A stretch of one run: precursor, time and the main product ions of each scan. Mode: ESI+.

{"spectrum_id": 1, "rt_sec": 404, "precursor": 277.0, "data": [[53.0, 63], [55.0, 134], [55.0, 69], [57.0, 63], [65.0, 68], [67.0, 102], [69.0, 70], [77.0, 101], [79.0, 407], [81.0, 847], [83.0, 191], [85.0, 130], [85.0, 112], [91.0, 86], [93.0, 48], [99.0, 56], [109.0, 924], [111.0, 364], [127.0, 176], [137.0, 802], [155.0, 1000], [173.0, 344], [241.0, 296], [259.0, 295], [277.0, 47]]}

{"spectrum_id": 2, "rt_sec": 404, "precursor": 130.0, "data": [[55.9, 272], [56.0, 408], [84.0, 333], [84.0, 1000]]}

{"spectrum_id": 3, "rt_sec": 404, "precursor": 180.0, "data": [[78.0, 154], [91.0, 1000], [120.9, 192]]}

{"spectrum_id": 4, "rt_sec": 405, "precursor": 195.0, "data": [[77.0, 209], [93.0, 460], [195.0, 1000]]}

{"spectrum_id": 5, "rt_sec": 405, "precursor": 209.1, "data": [[71.9, 74], [72.9, 185], [91.0, 83], [132.8, 1000], [149.0, 212], [149.8, 212], [149.8, 266]]}

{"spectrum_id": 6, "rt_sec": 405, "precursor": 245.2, "data": [[55.0, 821], [56.9, 159], [56.9, 398], [59.0, 324], [83.0, 192], [95.0, 206], [101.0, 636], [111.0, 1000], [152.9, 130]]}

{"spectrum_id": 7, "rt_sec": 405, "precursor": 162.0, "data": [[51.0, 117], [57.9, 1000], [89.9, 208], [98.9, 653]]}

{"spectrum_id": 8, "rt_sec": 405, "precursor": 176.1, "data": [[55.9, 767], [56.9, 688], [72.9, 973], [77.0, 1000]]}

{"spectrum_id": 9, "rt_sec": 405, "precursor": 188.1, "data": [[55.9, 155], [56.9, 156], [71.9, 967], [92.0, 398], [93.0, 1000], [188.0, 569], [188.0, 284]]}

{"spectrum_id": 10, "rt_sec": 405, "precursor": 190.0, "data": [[55.9, 1000]]}

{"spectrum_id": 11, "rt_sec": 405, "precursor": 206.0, "data": [[89.0, 1000], [130.0, 806]]}

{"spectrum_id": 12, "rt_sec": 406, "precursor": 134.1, "data": [[57.9, 733], [64.9, 931], [70.9, 648], [74.9, 1000], [74.9, 1000], [77.0, 676]]}

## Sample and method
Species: Homo sapiens
Instrument: ABI Sciex 5600 TripleTOF
Time: 4 weeks on diet
Treatment: standardized isocaloric diet
Method: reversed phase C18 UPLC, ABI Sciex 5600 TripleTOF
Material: serum
Sample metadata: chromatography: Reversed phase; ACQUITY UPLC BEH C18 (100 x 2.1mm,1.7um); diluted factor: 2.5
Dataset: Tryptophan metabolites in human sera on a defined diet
